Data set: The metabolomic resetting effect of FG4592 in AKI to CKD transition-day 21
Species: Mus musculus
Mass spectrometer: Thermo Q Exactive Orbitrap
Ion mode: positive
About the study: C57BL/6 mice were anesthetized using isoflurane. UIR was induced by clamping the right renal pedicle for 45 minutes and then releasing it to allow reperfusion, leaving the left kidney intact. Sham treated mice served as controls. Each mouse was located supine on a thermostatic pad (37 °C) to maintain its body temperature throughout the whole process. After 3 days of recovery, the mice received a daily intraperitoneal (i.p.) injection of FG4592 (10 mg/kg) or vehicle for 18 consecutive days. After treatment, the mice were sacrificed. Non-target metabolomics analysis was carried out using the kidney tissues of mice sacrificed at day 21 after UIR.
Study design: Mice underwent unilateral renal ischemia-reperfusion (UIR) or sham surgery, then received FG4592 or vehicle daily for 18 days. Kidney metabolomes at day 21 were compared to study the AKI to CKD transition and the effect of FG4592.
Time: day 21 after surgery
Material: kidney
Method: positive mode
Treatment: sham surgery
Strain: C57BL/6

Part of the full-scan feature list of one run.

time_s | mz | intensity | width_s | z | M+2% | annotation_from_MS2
56 | 130.0 | 6.6e6 | 6 | - | - |
59 | 100.1 | 3.5e7 | 6 | - | - |
59 | 149.0 | 2.7e7 | 12 | 1 | - |
59 | 130.1 | 6.4e6 | 6 | - | - |
59 | 118.1 | 4.9e6 | 12 | - | - |
59 | 145.0 | 3.7e6 | 16 | - | - | C6H9O4+
61 | 127.0 | 4.2e6 | 21 | 1 | 9 |
62 | 149.0 | 2.3e7 | 6 | 1 | - |
68 | 151.0 | 6.5e6 | 5 | 1 | 5 |
69 | 128.0 | 7.6e7 | 5 | 1 | 26 |
69 | 100.1 | 3.6e7 | 8 | 1 | 19 |
69 | 129.0 | 1.1e7 | 5 | 1 | - |
71 | 151.0 | 1.4e8 | 5 | 1 | 16 |
71 | 128.0 | 1.3e8 | 7 | 1 | 15 |
71 | 94.0 | 3.6e7 | 7 | 1 | - |
71 | 110.0 | 3.4e7 | 5 | 1 | 14 |
71 | 123.0 | 3.3e7 | 7 | 1 | 16 |
71 | 82.5 | 3.0e7 | 5 | - | - |
71 | 146.0 | 2.4e7 | 5 | 1 | 17 |
71 | 100.0 | 2.1e7 | 5 | 1 | 16 |
71 | 169.0 | 1.9e7 | 7 | 1 | 15 |
71 | 90.5 | 1.7e7 | 4 | - | - |
71 | 126.0 | 1.7e7 | 5 | 1 | 5 |
71 | 152.0 | 1.6e7 | 5 | 1 | 7 |
71 | 167.0 | 1.0e7 | 7 | 1 | - |
71 | 99.5 | 9.6e6 | 7 | 1 | - |
71 | 219.0 | 9.1e6 | 8 | 1 | 27 |
71 | 118.0 | 7.7e6 | 7 | 1 | 16 |
71 | 243.0 | 6.4e6 | 4 | - | - |
71 | 244.0 | 6.3e6 | 5 | 1 | 9 |
71 | 94.5 | 5.2e6 | 7 | 1 | - |
71 | 111.0 | 4.6e6 | 7 | 1 | 28 |
71 | 111.0 | 4.2e6 | 7 | 1 | - |
71 | 160.0 | 4.0e6 | 7 | 1 | 18 |
71 | 124.0 | 3.8e6 | 5 | 1 | 15 |
71 | 258.0 | 3.7e6 | 5 | - | - |
71 | 156.0 | 3.7e6 | 5 | 1 | 14 |
71 | 142.0 | 3.7e6 | 12 | - | - |
72 | 151.0 | 1.4e8 | 7 | 1 | 15 |
72 | 110.0 | 3.4e7 | 8 | 1 | 14 |
72 | 146.0 | 2.5e7 | 4 | 1 | 16 |
72 | 100.0 | 2.0e7 | 5 | 1 | 17 |
72 | 129.0 | 1.8e7 | 5 | 1 | 6 |
72 | 152.0 | 1.6e7 | 5 | 1 | 7 |
72 | 144.0 | 1.3e7 | 5 | 1 | - |
72 | 167.0 | 1.2e7 | 5 | 1 | - |
72 | 105.0 | 1.1e7 | 7 | 1 | 14 |
72 | 141.1 | 1.1e7 | 7 | 1 | 17 |
72 | 114.0 | 5.2e6 | 7 | 1 | 21 |
72 | 183.0 | 5.1e6 | 5 | - | - |
72 | 95.0 | 5.0e6 | 5 | - | - |
72 | 192.1 | 4.9e6 | 7 | 1 | 12 |
72 | 83.5 | 4.8e6 | 5 | - | - |
74 | 151.0 | 7.9e7 | 4 | 1 | 27 |
74 | 126.0 | 8.8e6 | 9 | 1 | 10 |
75 | 100.1 | 3.4e7 | 4 | 1 | 20 |
75 | 130.1 | 2.0e7 | 5 | 1 | 13 |
75 | 130.0 | 5.9e6 | 7 | 1 | - |
75 | 280.2 | 3.8e6 | 9 | 1 | 9 |
76 | 133.1 | 4.5e7 | 5 | - | - |
76 | 116.1 | 2.5e7 | 4 | 1 | 19 |
76 | 148.1 | 1.5e7 | 5 | 1 | - |
76 | 115.1 | 6.0e6 | 4 | 1 | 17 | C5H11N2O+
76 | 128.1 | 6.0e6 | 5 | 1 | - |
76 | 309.2 | 5.5e6 | 7 | 1 | - |
76 | 129.1 | 5.1e6 | 5 | - | - |
76 | 84.1 | 3.8e6 | 5 | - | - |
77 | 163.1 | 1.6e7 | 4 | 1 | - |
77 | 191.1 | 1.0e7 | 8 | - | - |
77 | 309.2 | 6.3e6 | 4 | 1 | - | fructosyl-lysine, C12H24N2O7 [M+H]+
77 | 129.1 | 3.7e6 | 5 | - | - |
78 | 147.1 | 6.9e7 | 4 | 1 | 1 |
78 | 156.1 | 1.8e7 | 4 | 1 | - | C6H10N3O2+
78 | 301.1 | 1.7e7 | 5 | 1 | - |
78 | 169.1 | 1.5e7 | 5 | - | - |
78 | 191.1 | 1.5e7 | 8 | - | - |
78 | 133.1 | 9.7e6 | 4 | - | - |
78 | 207.1 | 9.3e6 | 4 | - | - |
78 | 189.2 | 7.3e6 | 5 | - | - | Nepsilon,nepsilon,nepsilon-trimethyllysine, C9H20N2O2 [M+H]+
78 | 258.9 | 5.0e6 | 8 | 1 | - |
78 | 122.1 | 4.2e6 | 8 | - | - |
80 | 175.1 | 2.4e7 | 4 | 1 | 21 |
80 | 122.9 | 1.8e7 | 5 | 1 | 20 |
80 | 227.0 | 1.6e7 | 5 | 1 | - |
80 | 317.1 | 1.5e7 | 5 | 1 | 7 |
80 | 91.0 | 8.2e6 | 5 | - | - |
80 | 279.2 | 6.5e6 | 7 | - | - |
80 | 159.0 | 5.2e6 | 4 | - | - |
80 | 394.9 | 5.2e6 | 4 | - | - |
80 | 107.0 | 4.3e6 | 7 | - | - |
80 | 174.9 | 4.3e6 | 4 | 1 | - |
81 | 242.9 | 2.3e7 | 7 | - | - |
81 | 301.1 | 1.3e7 | 7 | 1 | - |
81 | 213.1 | 7.5e6 | 5 | - | - |
81 | 235.1 | 6.9e6 | 6 | - | - |
81 | 190.9 | 6.4e6 | 4 | 1 | 24 |
81 | 219.1 | 4.7e6 | 5 | - | - |
81 | 326.9 | 4.5e6 | 5 | - | - |
81 | 170.1 | 4.4e6 | 5 | 1 | - |
81 | 410.8 | 4.4e6 | 4 | - | - |
81 | 478.8 | 3.8e6 | 4 | - | - |
83 | 175.1 | 1.7e8 | 4 | 1 | 1 |
83 | 156.1 | 2.0e7 | 5 | 1 | 8 |
83 | 170.1 | 8.3e6 | 4 | 1 | - |
83 | 213.1 | 6.9e6 | 5 | - | - |
84 | 241.0 | 5.4e7 | 4 | 1 | 19 | Cystine, C6H12N2O4S2 [M+H]+
84 | 121.1 | 2.2e7 | 4 | 1 | 5 |
84 | 162.1 | 1.5e7 | 4 | 1 | 12 | C6H16N3O2+
84 | 192.1 | 1.4e7 | 4 | 1 | 8 | C8H18NO4+
84 | 203.1 | 6.1e6 | 4 | 1 | 24 |
84 | 198.1 | 5.6e6 | 5 | 1 | - |
84 | 263.0 | 5.5e6 | 4 | - | - |
84 | 130.0 | 4.7e6 | 10 | - | - |
84 | 223.1 | 4.3e6 | 6 | - | - |
84 | 155.0 | 4.1e6 | 4 | - | - |
84 | 88.0 | 4.0e6 | 7 | 1 | - |
85 | 105.1 | 2.9e7 | 4 | - | - |
85 | 133.1 | 2.9e7 | 5 | 1 | 21 |
85 | 279.2 | 1.7e7 | 7 | - | - |
85 | 194.1 | 8.4e6 | 6 | 1 | - |
85 | 142.0 | 5.4e6 | 5 | - | - |
85 | 231.1 | 5.4e6 | 4 | - | - |
85 | 189.1 | 3.9e6 | 4 | - | - |
86 | 147.1 | 1.8e8 | 5 | 1 | 14 |
86 | 130.0 | 1.4e8 | 4 | 1 | 1 |
86 | 134.0 | 1.0e8 | 5 | 1 | 1 | C4H8NO4+
86 | 126.0 | 7.0e7 | 5 | 1 | 4 | C2H7NO3S [M+H]+
86 | 106.0 | 4.8e7 | 4 | 1 | 1 |
86 | 105.1 | 3.1e7 | 5 | - | - |
86 | 120.1 | 2.2e7 | 5 | 1 | 12 | C4H10NO3+
86 | 100.1 | 2.2e7 | 7 | 1 | - |
86 | 265.1 | 1.2e7 | 7 | 1 | 4 | C12H17N4OS+
86 | 251.0 | 1.1e7 | 6 | 1 | 8 |
86 | 116.0 | 1.0e7 | 4 | - | - | C4H6NO3+
86 | 259.1 | 8.5e6 | 6 | 1 | - | C6H15N2O7S+
86 | 131.1 | 8.0e6 | 4 | 1 | 11 |
86 | 110.0 | 6.9e6 | 4 | 1 | - |
86 | 148.0 | 5.2e6 | 5 | 1 | 15 |
86 | 194.1 | 5.0e6 | 4 | 1 | - | C7H16NO5+
86 | 220.1 | 4.3e6 | 6 | 1 | - | C8H14NO6+
86 | 160.1 | 3.8e6 | 4 | - | - |
86 | 238.1 | 3.7e6 | 6 | - | - | C8H16NO7+
87 | 147.1 | 1.1e8 | 5 | 1 | 23 |
87 | 120.1 | 8.1e7 | 5 | 1 | 3 | C4H10NO3+
87 | 258.1 | 2.6e7 | 4 | 1 | 3 | C8H21NO6P+
87 | 291.1 | 1.5e7 | 5 | - | - | Argininosuccinic acid, C10H18N4O6 [M+H]+
87 | 110.0 | 7.1e6 | 4 | 1 | - |
87 | 190.1 | 5.6e6 | 5 | - | - |
87 | 215.1 | 4.5e6 | 4 | - | - |
87 | 121.1 | 4.2e6 | 5 | - | - |
89 | 162.1 | 1.3e8 | 8 | 1 | 1 |
89 | 104.1 | 8.7e7 | 5 | 1 | - |
89 | 118.1 | 7.2e7 | 4 | 1 | 16 |
89 | 187.1 | 5.0e7 | 5 | 1 | 9 |
89 | 144.1 | 3.1e7 | 5 | 1 | 2 | C7H14NO2+
89 | 102.1 | 2.5e7 | 5 | 1 | 5 |
89 | 184.1 | 2.0e7 | 4 | 1 | 4 | Phosphocholine, C5H15NO4P [M]+
89 | 279.1 | 1.7e7 | 7 | - | - |
89 | 174.1 | 1.5e7 | 4 | - | - | C8H16NO3+
89 | 87.0 | 1.1e7 | 4 | 1 | - |
89 | 84.0 | 1.0e7 | 5 | - | - |
89 | 86.1 | 9.7e6 | 5 | 1 | 5 |
89 | 159.1 | 8.0e6 | 4 | 1 | - |
89 | 190.1 | 6.8e6 | 4 | - | - |
89 | 262.1 | 5.6e6 | 6 | 1 | - |
89 | 273.1 | 5.0e6 | 5 | - | - |
90 | 99.0 | 4.4e7 | 4 | - | - |
90 | 193.2 | 2.4e7 | 6 | 1 | 1 |
90 | 104.1 | 2.2e7 | 5 | - | - |
90 | 176.1 | 6.3e6 | 5 | - | - | Citrulline, C6H13N3O3 [M+H]+
90 | 159.1 | 5.4e6 | 4 | 1 | - |
90 | 160.1 | 4.2e6 | 8 | - | - |
91 | 118.1 | 7.0e8 | 4 | 1 | 12 |
91 | 148.1 | 9.6e7 | 4 | 1 | 4 |
91 | 99.0 | 4.4e7 | 7 | - | - |
91 | 119.1 | 4.1e7 | 4 | 1 | 4 |
91 | 162.1 | 3.8e7 | 4 | - | - |
91 | 130.0 | 3.1e7 | 4 | 1 | - |
91 | 100.1 | 2.9e7 | 6 | - | - |
91 | 113.0 | 2.2e7 | 8 | 1 | 4 |
91 | 240.1 | 4.7e6 | 6 | - | - | C7H14NO6S+
91 | 258.1 | 4.6e6 | 6 | - | - | C7H16NO7S+
93 | 237.2 | 5.6e6 | 8 | 1 | - |
93 | 145.0 | 3.6e6 | 28 | 1 | 28 |
94 | 132.1 | 3.7e7 | 4 | 1 | 2 |
94 | 113.0 | 2.7e7 | 6 | 1 | 4 |
94 | 114.1 | 6.7e6 | 6 | 1 | 19 |
94 | 160.1 | 3.6e6 | 6 | 1 | - |
96 | 100.1 | 2.7e7 | 7 | 1 | 11 |
96 | 149.0 | 1.7e7 | 10 | - | - |
96 | 138.1 | 1.3e7 | 4 | 1 | 12 |
96 | 133.1 | 9.2e6 | 6 | 1 | - |
96 | 205.1 | 4.4e6 | 11 | - | - |
96 | 114.1 | 4.1e6 | 6 | - | - |
97 | 132.1 | 6.7e7 | 4 | 1 | 2 | C6H14NO2+
97 | 120.1 | 2.1e7 | 7 | - | - | C5H14NO2+
97 | 146.1 | 1.4e7 | 6 | 1 | - | C7H16NO2+
97 | 138.1 | 1.2e7 | 4 | 1 | 13 |
97 | 133.1 | 6.9e6 | 6 | 1 | 12 |
97 | 179.0 | 4.8e6 | 4 | - | - |
